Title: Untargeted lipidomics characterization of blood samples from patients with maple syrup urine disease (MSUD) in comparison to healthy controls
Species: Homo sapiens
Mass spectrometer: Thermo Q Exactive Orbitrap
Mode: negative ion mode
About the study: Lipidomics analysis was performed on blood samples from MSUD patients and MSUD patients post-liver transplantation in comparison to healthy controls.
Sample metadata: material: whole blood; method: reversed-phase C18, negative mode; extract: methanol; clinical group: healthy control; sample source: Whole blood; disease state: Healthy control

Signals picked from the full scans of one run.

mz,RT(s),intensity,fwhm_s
449.2946,177,2.3e5,18
642.4870,177,2.2e5,2
363.3272,177,1.5e5,3
236.0782,177,1.1e5,37
861.5028,177,9.4e4,2
927.6823,177,7.0e4,3
1411.8677,177,5.4e4,5
669.4514,177,4.6e4,3
772.5484,177,4.5e4,3
537.3817,177,3.7e4,9
1351.8449,177,3.7e4,3
537.4890,177,3.4e4,3
183.0116,177,3.1e4,7
159.1015,177,2.2e4,5
785.5525,178,1.1e5,8
830.4962,178,8.7e4,3
712.4946,178,7.7e4,6
471.2622,178,7.6e4,4
351.3269,178,6.7e4,7
709.5272,178,6.0e4,3
848.6018,178,5.4e4,6
239.0957,178,5.3e4,56
1039.5448,178,4.5e4,3
614.3584,178,4.4e4,21
942.6061,178,4.1e4,3
327.2543,178,2.8e4,5
325.3113,179,2.6e5,4
884.6032,179,2.2e5,5
519.3903,179,1.4e5,18
745.5031,179,1.1e5,3
882.5867,179,1.1e5,12
766.5032,179,1.0e5,4
873.6699,179,1.0e5,5
818.5920,179,7.8e4,12
666.4726,179,7.3e4,2
224.0274,179,3.9e4,23
573.4889,179,2.8e4,5
225.0249,179,2.7e4,10
341.2698,179,2.5e4,11
871.5347,179,3.0e5,3
716.5238,179,2.8e5,5
1123.0799,179,2.4e5,3
984.6356,179,1.8e5,4
806.5342,179,1.6e5,9
792.5183,179,9.0e4,4
724.4933,179,8.1e4,6
646.4546,179,6.5e4,3
1409.8535,179,6.0e4,5
722.5949,179,4.8e4,5
727.5112,179,3.5e4,6
810.5650,180,3.0e5,4
714.5083,180,3.0e5,6
797.5166,180,2.3e5,4
712.5668,180,1.9e5,4
736.5208,180,1.8e5,3
768.5188,180,1.5e5,6
772.5145,180,1.3e5,3
752.4880,180,1.2e5,4
719.4660,180,9.4e4,4
871.6561,180,7.6e4,6
561.4890,180,6.9e4,9
507.4782,180,6.1e4,6
676.5895,180,5.6e4,5
848.5404,180,4.2e4,6
799.5685,180,4.1e4,6
940.5905,180,3.4e4,4
439.3793,181,2.6e5,6
346.1772,181,2.3e5,4
740.5226,181,1.6e5,12
776.5263,181,8.6e4,5
745.5512,182,2.7e5,4
841.5697,182,2.5e5,4
721.4781,182,2.0e5,5
856.5129,182,2.0e5,3
1287.7687,182,1.8e5,3
450.2968,182,6.3e4,20
873.5453,182,5.6e4,4
1096.7427,182,4.8e4,6
734.5926,183,2.7e5,3
958.5181,183,1.6e5,5
945.5118,183,1.2e5,5
791.5438,183,8.0e4,5
166.0863,183,3.3e4,19
910.4559,184,1.8e5,4
737.5681,184,1.2e5,7
849.5492,184,1.1e5,4
425.1854,184,3.9e4,23
711.5453,184,3.8e4,4
569.2820,184,3.0e4,5
784.5480,184,3.0e5,12
770.5335,184,2.6e5,6
765.5284,184,1.7e5,7
1022.6607,184,1.1e5,4
685.4813,184,1.1e5,4
306.2008,184,6.7e4,34
539.3261,184,6.2e4,18
794.5340,185,2.6e5,5
899.5650,185,2.2e5,3
858.5254,185,1.5e5,4
509.3618,185,9.0e4,12
705.4860,185,8.0e4,4
913.7006,185,7.2e4,6
594.3751,185,6.2e4,15
366.2210,185,4.0e4,24
267.2330,185,2.1e4,5
453.3951,186,2.9e5,4
850.5590,186,2.5e5,4
871.5710,186,1.8e5,3
800.5460,186,1.8e5,5
686.4784,186,1.6e5,5
391.3582,186,8.6e4,6
639.4843,186,8.4e4,6
747.4953,186,6.1e4,5
1376.0479,187,2.6e5,3
1436.1169,187,1.1e5,7
792.5906,187,1.0e5,3
227.1648,187,6.3e4,39
1450.1315,188,2.7e5,4
190.3971,188,2.1e5,4
859.5588,188,1.2e5,4
791.5928,188,1.1e5,3
616.4718,188,1.1e5,4
903.5934,188,8.1e4,4
379.3580,188,4.9e4,5
469.0292,188,4.5e4,14
834.5888,188,2.5e5,3
959.5249,188,1.5e5,4
713.5593,190,2.7e5,3
515.3891,190,1.4e5,6
653.5002,190,3.0e5,3
725.5132,190,2.8e5,5
467.4104,190,2.5e5,5
786.5657,190,2.3e5,6
808.5485,190,2.3e5,3
721.6185,190,1.7e5,12
657.4860,190,1.7e5,3
780.5192,190,1.6e5,4
1222.7672,190,1.4e5,4
313.0784,190,9.3e4,14
245.1027,190,7.5e4,13
625.3998,190,6.3e4,6
293.1792,191,2.6e5,4
820.5522,191,2.5e5,4
533.3511,191,2.5e5,7
878.5885,191,2.1e5,4
158.9378,191,1.4e5,4
239.0773,191,1.4e5,5
674.2197,191,1.4e5,4
798.5998,191,1.1e5,4
173.0444,191,8.1e4,17
535.3578,191,7.1e4,12
241.1078,191,6.4e4,9
307.1940,191,5.6e4,8
706.6005,191,5.0e4,7
848.5812,193,3.0e5,6
667.5151,193,2.3e5,6
393.3738,193,2.2e5,4
753.5668,193,1.8e5,7
594.3746,193,1.5e5,6
727.5289,193,1.3e5,4
159.9744,193,8.5e4,7
304.2363,193,8.5e4,9
1475.0858,194,2.7e5,3
843.9865,194,2.2e5,6
723.5871,194,2.0e5,7
481.4262,194,1.9e5,7
881.6103,194,7.0e4,7
1223.7758,195,2.4e5,3
795.5499,195,1.6e5,4
838.5962,196,2.0e5,6
1333.8356,196,1.9e5,3
726.5783,196,1.6e5,7
857.6082,196,1.5e5,7
681.5301,196,9.0e4,7
381.3736,197,2.9e5,7
814.5952,197,1.3e5,4
199.1330,197,6.0e4,5
926.6110,198,3.1e5,4
686.5141,198,1.8e5,4
1468.0696,198,1.6e5,3
495.4418,198,7.4e4,4
1255.0371,198,2.9e5,3
827.9939,198,2.2e5,3
847.5817,198,2.0e5,3
1413.8813,198,1.5e5,8
840.6104,198,1.3e5,3
461.3486,198,9.3e4,14
712.5285,200,2.9e5,4
878.6277,200,2.7e5,4
780.5532,200,2.6e5,5
673.5053,200,1.7e5,5
704.5243,200,1.5e5,3
1381.8567,200,1.4e5,4
797.5873,200,1.3e5,9
770.4652,200,9.0e4,5
509.3617,200,8.4e4,9
920.6373,200,7.6e4,4
1494.0864,200,7.5e4,4
425.1855,200,5.2e4,9
880.6450,200,2.6e5,6
331.2641,200,9.1e4,9
519.3904,200,9.1e4,17
1497.1393,200,8.3e4,7
297.0470,200,4.2e4,7
593.3726,201,2.9e5,12
743.6077,201,2.8e5,4
832.5492,201,2.0e5,4
756.5530,201,1.6e5,5
928.6265,202,2.3e5,5
741.5940,202,2.0e5,4
413.2907,202,4.9e4,10
783.6393,204,2.7e5,6
1415.8982,204,2.5e5,7
699.4781,204,1.2e5,14
241.1079,204,5.3e4,5
1074.7736,205,2.9e5,6
698.4403,205,2.2e5,6
155.3215,205,1.4e5,5
924.6694,205,5.7e4,5
908.6758,206,2.6e5,5
927.6795,206,2.5e5,6
854.6733,206,9.8e4,5
639.5207,208,3.1e5,6
1134.7879,208,2.9e5,6
737.5718,208,2.7e5,8
548.4246,208,2.1e5,25
773.5896,208,1.6e5,8
726.5805,208,1.4e5,5
987.7581,208,1.2e5,8
941.6952,209,2.8e5,5
910.6917,209,1.6e5,8
757.6247,209,1.1e5,8
959.7203,209,7.1e4,10
785.6619,210,2.2e5,5
963.7520,210,1.8e5,6
1069.9259,210,1.2e5,9
375.2938,210,5.7e4,40
936.7067,211,2.8e5,5
912.7063,211,2.8e5,8
903.7185,211,2.5e5,4
731.6412,211,2.4e5,3
728.5968,211,1.7e5,5
606.4483,211,1.2e5,11
902.6921,211,1.0e5,4
1015.7186,211,8.7e4,7
313.0787,211,6.8e4,20
1050.6732,211,6.6e4,4
722.6311,213,3.0e5,11
718.6378,213,2.8e5,5
637.5901,213,2.5e5,5
667.5516,213,2.4e5,4
1098.9594,213,6.8e4,6
365.2186,213,2.9e5,73
954.7535,213,2.7e5,7
813.6866,213,2.0e5,4
1132.3318,213,1.4e5,4
1473.9809,213,1.3e5,3
1125.8625,213,1.3e5,9
750.6619,213,1.3e5,5
969.7281,213,1.3e5,4
1139.8767,213,1.2e5,7
776.6771,213,1.2e5,3
715.5442,213,1.2e5,4
863.6734,214,2.5e5,8
902.8529,214,2.5e5,3
980.7695,214,2.2e5,4
638.6109,214,1.7e5,4
713.6497,214,1.7e5,3
971.7548,214,1.4e5,6
788.6390,214,1.4e5,4
972.8050,214,1.2e5,6
760.6070,214,1.2e5,4
930.8858,214,1.1e5,3
1005.7736,214,9.4e4,6
847.6240,214,8.8e4,8
425.1854,214,7.7e4,55
844.6637,214,6.1e4,10
958.7908,215,1.5e5,4
1475.9938,215,1.4e5,4
964.7386,215,8.0e4,3
788.5461,215,4.1e4,21
723.6275,216,2.6e5,3
729.6361,216,2.5e5,2
752.6778,216,2.3e5,5
623.6176,216,2.1e5,2
659.5970,216,1.8e5,3
938.7201,216,1.7e5,6
921.7386,216,1.5e5,6
836.6535,216,1.0e5,4
700.6007,216,1.0e5,6
764.6770,216,9.2e4,5
1478.0066,216,8.9e4,4
669.6207,216,7.8e4,6
988.7748,216,3.0e5,3
605.4462,216,2.2e5,11
1014.7884,216,1.4e5,3
957.7329,216,1.2e5,3
365.1642,216,9.8e4,63
1153.8936,216,9.6e4,8
923.7085,216,8.2e4,3
607.4469,216,4.0e4,6
678.6407,217,2.4e5,3
1032.8013,217,2.0e5,3
1008.8013,217,1.9e5,3
740.6753,217,1.5e5,3
762.6232,217,1.5e5,8
737.4701,217,7.6e4,11
870.6789,217,6.5e4,7
960.8058,218,2.8e5,4
974.8225,218,2.2e5,4
904.8712,218,1.9e5,4
790.6536,218,1.9e5,4
549.5251,218,1.8e5,3
932.9012,218,1.3e5,5
972.7587,218,9.6e4,6
778.6926,218,9.1e4,4
946.7898,218,9.0e4,5
479.4836,218,6.0e4,3
950.7718,218,5.5e4,4
702.5439,218,3.7e4,10
748.5294,218,3.6e4,24
297.0471,218,3.6e4,15
747.5945,218,2.4e5,3
812.6531,218,1.9e5,6
718.6715,218,1.6e5,3
988.8356,218,1.6e5,6
673.5640,218,4.0e4,4
789.6136,218,3.8e4,23
916.7367,219,3.0e5,3
966.7912,219,2.3e5,3
754.6930,219,1.7e5,3
726.6450,219,1.6e5,3
890.7237,219,1.5e5,3
699.5488,219,1.4e5,3
927.7266,219,1.0e5,4
953.7443,219,6.0e4,5
990.8457,219,5.3e4,3
134.8934,220,2.6e5,14
958.7432,220,2.3e5,3
1010.8154,220,2.2e5,3
662.6449,220,2.2e5,3
905.7493,220,2.2e5,4
706.6722,220,2.0e5,4
136.8904,220,9.5e4,14
942.7532,220,5.8e4,3
936.7061,220,4.3e4,3
957.7765,220,3.0e5,3
907.7153,220,1.7e5,3
1044.8373,220,9.5e4,2
664.6600,220,5.0e4,3
981.7750,220,4.3e4,4
776.5607,220,3.7e4,7
994.8217,221,1.9e5,2
874.6674,221,8.2e4,11
956.7662,221,7.5e4,6
634.6512,221,7.1e4,2
762.6985,221,6.3e4,4
919.7627,221,4.4e4,3
801.8075,221,3.6e4,3
670.6285,222,1.9e5,2
907.7608,222,1.4e5,3
613.5608,222,3.0e4,7
750.6988,222,8.2e4,3
507.5149,222,5.8e4,3
959.7927,223,2.2e5,4
1082.8516,223,6.5e4,3
619.4822,223,2.5e4,5
703.5983,223,2.9e5,10
935.7895,223,1.1e5,4
821.6336,223,4.3e4,12
875.6723,223,4.0e4,7
962.7678,223,3.9e4,3
353.3429,223,3.8e4,48
752.5550,223,3.2e4,12
740.5235,223,2.5e4,5
218.0060,223,2.3e4,3
641.5727,224,2.2e5,12
677.5512,224,1.1e5,8
960.7578,224,1.1e5,3
445.3692,224,9.1e4,4
847.6459,224,9.1e4,15
704.5689,224,6.0e4,9
752.7136,224,5.1e4,2
986.7765,224,4.2e4,3
687.5789,224,3.6e4,6
807.6308,224,3.0e4,2
367.2618,224,2.4e4,3
633.6563,224,2.2e4,2
764.7147,224,1.0e5,3
393.1721,224,7.0e4,14
962.8113,224,5.9e4,3
421.2033,224,4.1e4,11
938.7636,224,3.1e4,2
404.2673,224,2.3e4,6
761.5584,225,1.1e5,6
407.1875,225,6.0e4,14
860.7709,225,4.6e4,3
1116.8717,225,4.2e4,2
834.7574,225,3.9e4,3
1151.8835,225,3.8e4,7
